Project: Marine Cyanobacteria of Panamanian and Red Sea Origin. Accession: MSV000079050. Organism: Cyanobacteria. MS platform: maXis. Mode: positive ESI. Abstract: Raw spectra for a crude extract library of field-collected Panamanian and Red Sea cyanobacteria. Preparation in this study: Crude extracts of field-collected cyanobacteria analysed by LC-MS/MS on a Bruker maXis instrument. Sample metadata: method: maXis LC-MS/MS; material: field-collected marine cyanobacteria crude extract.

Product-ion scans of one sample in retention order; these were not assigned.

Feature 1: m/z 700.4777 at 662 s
256.1330:0.080,274.1448:0.159,292.1544:0.110,302.1372:0.115,320.1500:0.326
321.1518:0.092,528.3293:0.219,640.4521:0.285,641.4604:0.109,700.4747:1.000

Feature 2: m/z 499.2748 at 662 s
165.0890:0.093,181.0483:0.065,199.0610:0.065,349.8437:0.072,359.2455:0.087
361.2766:0.102,375.1914:0.070,496.3462:0.061,497.4028:0.111,499.2754:1.000

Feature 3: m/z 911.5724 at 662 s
605.4045:0.089,659.3573:0.104,660.3682:0.096,744.4977:0.076,907.5275:0.092
908.5302:0.117,908.5764:0.080,908.6525:0.100,909.6354:0.077,911.5698:1.000

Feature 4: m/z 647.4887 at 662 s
225.2769:0.055,268.2267:0.051,294.1589:0.063,311.2227:0.073,314.3110:0.109
421.2369:0.059,644.3615:0.061,645.4966:0.109,645.5753:0.054,647.4874:1.000

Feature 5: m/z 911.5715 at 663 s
184.0730:0.064,312.2985:0.051,519.3676:0.076,655.3422:0.051,656.3305:0.064
659.3610:0.124,660.3902:0.061,661.6099:0.057,909.6444:0.069,911.5697:1.000

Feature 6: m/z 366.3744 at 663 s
98.9396:0.081,184.0676:0.070,284.2942:0.582,285.2993:0.131,286.3055:0.086
290.7341:0.074,327.3423:0.047,364.2057:0.059,364.3228:0.059,366.3729:1.000

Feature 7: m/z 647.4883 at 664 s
184.0676:0.116,215.0671:0.090,264.2609:0.117,314.2319:0.109,314.3056:0.138
315.3032:0.101,644.4691:0.091,644.5405:0.123,645.4884:0.121,647.4803:1.000

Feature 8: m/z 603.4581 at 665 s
109.0676:0.158,194.1227:0.142,225.0764:0.134,321.1275:0.153,564.5004:0.216
582.5098:0.188,600.4323:0.219,600.5215:0.263,601.4567:0.261,603.4564:1.000

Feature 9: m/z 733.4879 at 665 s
125.0012:0.104,184.0731:0.370,206.0676:0.104,253.0665:0.116,561.3373:0.186
673.4693:0.125,673.5514:0.084,731.5424:0.130,731.6907:0.139,733.4865:1.000

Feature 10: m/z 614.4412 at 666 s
324.2923:0.054,325.2954:0.064,390.1877:0.084,502.3166:0.226,503.3200:0.080
596.5237:0.055,597.5331:0.049,611.5361:0.059,612.5406:0.062,614.4390:1.000

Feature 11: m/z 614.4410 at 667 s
306.2802:0.062,324.2897:0.120,390.1912:0.136,428.2379:0.031,502.3139:0.262
503.3143:0.090,504.3192:0.028,578.5175:0.045,596.5213:0.058,614.4391:1.000

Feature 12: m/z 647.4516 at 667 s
311.2228:0.138,312.2215:0.041,405.1846:0.039,423.2027:0.056,535.3232:0.108
536.3284:0.053,610.5031:0.050,628.5187:0.046,645.4875:0.065,647.4514:1.000

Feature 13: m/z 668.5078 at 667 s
302.2126:0.040,309.1389:0.051,588.4816:0.041,609.4885:0.044,665.5812:0.126
666.4573:0.062,666.5439:0.043,666.5991:0.069,666.6828:0.038,668.5076:1.000

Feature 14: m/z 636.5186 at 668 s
115.0886:0.226,116.0896:0.077,279.1497:0.062,366.2958:0.073,380.3131:0.110
397.3498:0.074,521.3111:0.065,633.4456:0.173,634.5715:0.093,636.5167:1.000

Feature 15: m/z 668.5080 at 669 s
115.0854:0.055,129.1003:0.062,311.2897:0.065,352.2834:0.051,606.5046:0.060
650.4985:0.052,665.5734:0.056,666.5408:0.062,666.5948:0.042,668.5075:1.000

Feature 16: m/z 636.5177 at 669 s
115.0856:0.145,311.2953:0.075,397.3487:0.057,561.2893:0.062,633.4438:0.186
633.5347:0.070,633.7288:0.059,634.4445:0.084,634.5909:0.071,636.5162:1.000

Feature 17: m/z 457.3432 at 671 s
120.9665:0.170,146.1000:0.065,165.0903:0.083,233.0910:0.146,234.0967:0.058
345.2160:0.171,346.2153:0.046,455.2906:0.096,455.4296:0.087,457.3420:1.000

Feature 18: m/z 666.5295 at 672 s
116.0743:0.043,129.1011:0.051,352.2918:0.052,601.5006:0.047,648.5066:0.042
650.4966:0.041,663.4647:0.079,664.1800:0.042,664.4824:0.059,666.5270:1.000

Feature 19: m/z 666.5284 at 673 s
115.0862:0.113,116.0710:0.094,129.1003:0.084,278.1387:0.092,283.2664:0.086
324.1532:0.094,663.4095:0.108,663.4672:0.156,664.4769:0.193,666.5269:1.000

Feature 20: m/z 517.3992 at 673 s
104.9999:0.204,165.0901:0.377,166.0960:0.140,206.1293:0.085,407.2404:0.093
429.3671:0.099,514.4301:0.192,514.5258:0.112,515.4042:0.252,517.4009:1.000

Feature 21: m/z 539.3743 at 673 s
133.1020:0.060,282.2788:0.073,299.1715:0.099,313.1808:0.122,366.2694:0.062
477.3004:0.080,536.2762:0.052,537.3779:0.089,537.4241:0.211,539.3727:1.000

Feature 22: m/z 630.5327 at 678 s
114.0559:0.116,145.0995:0.112,294.2470:0.153,303.2505:0.114,312.2524:0.218
576.5150:0.103,594.4967:0.101,612.5222:0.157,613.5140:0.101,630.5291:1.000

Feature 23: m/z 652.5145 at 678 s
115.0866:0.070,186.0318:0.081,269.2306:0.078,401.2624:0.070,517.3507:0.074
648.9470:0.078,649.4541:0.162,650.4660:0.106,650.5328:0.161,652.5106:1.000

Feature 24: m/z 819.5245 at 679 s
184.0704:0.143,305.1047:0.143,323.1111:0.289,362.1631:0.150,379.1690:0.126
759.5016:0.159,760.5104:0.237,816.5556:0.312,817.5637:0.219,819.5227:1.000

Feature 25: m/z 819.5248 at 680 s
184.0771:0.222,259.0968:0.165,277.1100:0.160,287.0915:0.148,305.1042:0.259
323.1139:0.272,759.5016:0.176,816.5555:0.297,817.5641:0.269,819.5222:1.000

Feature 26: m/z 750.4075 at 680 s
184.0745:0.194,359.2588:0.047,693.3578:0.056,709.3777:1.000,710.3820:0.425
711.3798:0.451,712.3813:0.185,713.3840:0.046,747.5056:0.185,748.5114:0.113

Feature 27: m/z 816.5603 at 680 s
305.1021:0.462,323.1107:0.668,334.1613:0.224,379.1721:0.258,644.4117:0.271
647.3796:0.200,760.4979:0.359,813.5547:0.233,814.5483:0.352,816.5594:1.000

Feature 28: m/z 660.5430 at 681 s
130.0524:0.109,197.1903:0.109,292.2273:0.205,293.2120:0.175,310.2381:0.177
311.2215:0.529,312.2273:0.112,328.2483:0.133,642.5256:0.187,660.5391:1.000

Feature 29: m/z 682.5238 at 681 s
193.1274:0.019,368.2404:0.025,465.3383:0.018,620.5111:0.021,653.4913:0.025
664.5110:0.035,678.5952:0.019,680.5377:0.018,680.6115:0.022,682.5233:1.000

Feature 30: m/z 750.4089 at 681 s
184.0740:0.076,693.3474:0.044,694.3561:0.025,709.3806:1.000,710.3844:0.415
711.3823:0.613,712.3814:0.261,713.3860:0.037,747.5057:0.037,750.4120:0.025

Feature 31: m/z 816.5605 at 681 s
184.0731:0.293,293.1660:0.139,305.1020:0.233,323.1141:0.406,362.1591:0.181
704.4411:0.159,756.5403:0.162,759.5040:0.222,814.5582:0.328,816.5585:1.000

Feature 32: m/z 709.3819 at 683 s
116.0688:0.155,366.3015:1.000,367.3037:0.306,384.3059:0.180,425.3754:0.238
705.5178:0.233,706.6072:0.184,707.5228:0.465,707.6321:0.387,709.3788:0.194

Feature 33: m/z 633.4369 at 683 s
109.1008:0.091,411.1982:0.073,466.0147:0.058,521.3140:0.277,523.3256:0.154
630.5065:0.063,631.4358:0.068,631.4786:0.121,631.5779:0.052,633.4305:1.000

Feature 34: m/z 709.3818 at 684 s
116.0706:0.126,366.3004:1.000,367.3029:0.174,380.3165:0.194,425.3755:0.232
706.5190:0.329,707.4604:0.146,707.5170:0.148,707.6339:0.129,709.3780:0.174

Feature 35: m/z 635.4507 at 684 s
151.0943:0.056,411.2020:0.073,451.3210:0.055,521.3117:0.140,523.3195:0.233
524.3313:0.069,633.4343:0.448,633.5404:0.088,633.6274:0.093,635.4511:1.000

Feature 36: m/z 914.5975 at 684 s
314.1701:0.082,326.1758:0.093,332.1800:0.109,354.1708:0.147,360.1810:0.209
418.1883:0.215,854.5625:0.181,911.6446:0.140,912.5736:0.120,914.5983:1.000

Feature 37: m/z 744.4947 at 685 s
279.2698:0.042,312.2097:0.026,462.2106:0.030,576.3847:0.028,693.3465:0.076
709.3827:1.000,710.3795:0.032,742.5176:0.027,742.6488:0.031,744.4937:0.131

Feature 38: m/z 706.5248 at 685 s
116.0704:0.327,321.2991:0.204,366.3010:1.000,367.3058:0.192,425.3763:0.373
436.2704:0.204,594.3984:0.254,703.5273:0.265,704.5028:0.455,706.5256:0.540

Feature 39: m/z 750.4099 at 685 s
693.3474:0.035,709.3833:1.000,710.3846:0.427,711.3818:0.500,712.3838:0.174
713.3862:0.028

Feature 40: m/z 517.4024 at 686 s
165.0898:0.062,244.1087:0.032,279.1297:0.035,396.8689:0.036,411.7080:0.032
429.3670:0.037,514.5306:0.043,515.3688:0.067,515.4386:0.030,517.4017:1.000

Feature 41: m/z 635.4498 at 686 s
311.1984:0.105,311.2931:0.097,411.2025:0.121,521.3055:0.224,523.3257:0.228
524.3295:0.092,631.3885:0.094,633.4323:0.807,633.5426:0.113,635.4499:1.000

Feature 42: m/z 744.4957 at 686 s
164.0042:0.030,211.0614:0.020,359.2597:0.030,424.3470:0.020,688.5126:0.030
693.3505:0.048,709.3799:1.000,710.3968:0.035,744.4934:0.147

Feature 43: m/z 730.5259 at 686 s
207.1020:0.443,233.0842:0.582,235.0979:0.336,279.0873:1.000,297.0966:0.439
449.1544:0.453,561.3390:0.461,673.4650:0.776,674.4631:0.385,730.5226:0.891

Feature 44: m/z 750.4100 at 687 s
693.3480:0.029,709.3817:1.000,710.3844:0.437,711.3806:0.409,712.3818:0.141
713.3840:0.028

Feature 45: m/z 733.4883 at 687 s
233.0815:0.046,251.0886:0.057,279.0866:0.173,297.0977:0.051,561.3399:0.074
621.3566:0.051,673.4618:0.094,674.4649:0.046,730.5214:0.117,733.4851:1.000

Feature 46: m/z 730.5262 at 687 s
235.0969:0.318,279.0869:1.000,280.0910:0.336,297.1016:0.419,353.1565:0.251
561.3437:0.611,562.3403:0.277,618.3986:0.363,673.4665:0.642,730.5221:0.920

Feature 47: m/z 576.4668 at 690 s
105.0000:0.216,167.1757:0.078,273.1824:0.170,291.2039:0.068,345.2035:0.104
513.3958:0.091,531.4071:1.000,532.4081:0.226,533.4153:0.133,573.4366:0.082

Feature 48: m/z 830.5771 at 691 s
277.1076:0.193,295.1161:0.138,306.1710:0.141,374.1592:0.177,400.2452:0.135
553.3885:0.157,718.4518:0.157,768.5309:0.212,828.5585:1.000,830.5767:0.717

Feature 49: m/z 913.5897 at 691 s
360.1808:0.064,378.2038:0.129,415.2167:0.064,591.2642:0.062,659.3643:0.105
854.5803:0.069,856.5748:0.096,909.6512:0.079,911.6335:0.087,913.5845:1.000

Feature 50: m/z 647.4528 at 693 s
193.0482:0.022,347.1776:0.025,423.2019:0.064,424.2015:0.027,441.2933:0.022
535.3248:0.125,536.3236:0.050,627.5338:0.024,644.5403:0.043,647.4492:1.000

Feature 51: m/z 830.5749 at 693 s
288.1551:0.103,295.1162:0.163,306.1700:0.072,316.1540:0.075,334.1650:0.171
656.4178:0.077,770.5535:0.095,771.5561:0.080,828.5571:0.478,830.5753:1.000

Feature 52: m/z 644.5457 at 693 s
147.1162:0.141,181.0482:0.149,211.0623:0.158,309.1304:0.171,383.2076:0.156
423.1987:0.396,535.3233:1.000,536.3231:0.233,591.3865:0.168,644.5471:0.145

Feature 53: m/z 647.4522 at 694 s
423.1984:0.060,424.2042:0.018,425.2039:0.017,479.2620:0.024,535.3239:0.237
536.3289:0.072,591.3900:0.024,592.3735:0.017,644.5473:0.017,647.4512:1.000

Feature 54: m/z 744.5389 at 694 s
251.0904:0.060,262.2538:0.042,348.1351:0.044,630.3918:0.047,632.4122:0.057
693.3455:0.104,709.3806:1.000,710.3788:0.043,742.5240:0.170,744.5389:0.304

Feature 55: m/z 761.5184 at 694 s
184.0737:0.111,497.3057:0.144,497.4087:0.070,498.3129:0.068,498.3818:0.072
648.4483:0.095,758.2126:0.068,759.5101:0.073,759.5735:0.198,761.5145:1.000

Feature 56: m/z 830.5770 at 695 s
277.1080:0.098,288.1613:0.104,295.1137:0.090,334.1641:0.243,352.1743:0.099
374.1573:0.093,770.5548:0.252,771.5554:0.104,828.5612:0.192,830.5743:1.000

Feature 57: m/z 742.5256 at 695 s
205.0848:0.239,233.0805:0.139,251.0918:0.996,269.1015:0.219,575.3521:0.242
630.3947:0.208,631.4052:0.137,635.3782:0.135,687.4825:0.257,742.5228:1.000

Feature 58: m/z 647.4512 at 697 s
213.0761:0.136,305.1768:0.048,423.1977:0.047,425.2162:0.044,477.3223:0.045
535.3262:0.210,536.3241:0.057,537.3413:0.083,589.4402:0.059,647.4472:1.000

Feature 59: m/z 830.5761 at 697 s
249.1110:0.066,277.1063:0.117,295.1177:0.135,332.1558:0.066,334.1658:0.125
658.4278:0.089,770.5516:0.081,771.5538:0.099,828.5562:0.175,830.5751:1.000

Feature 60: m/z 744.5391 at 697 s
205.0856:0.242,233.0805:0.193,251.0919:1.000,269.1022:0.330,575.3570:0.167
687.4794:0.277,688.4817:0.114,709.3793:0.323,742.5199:0.330,744.5373:0.497
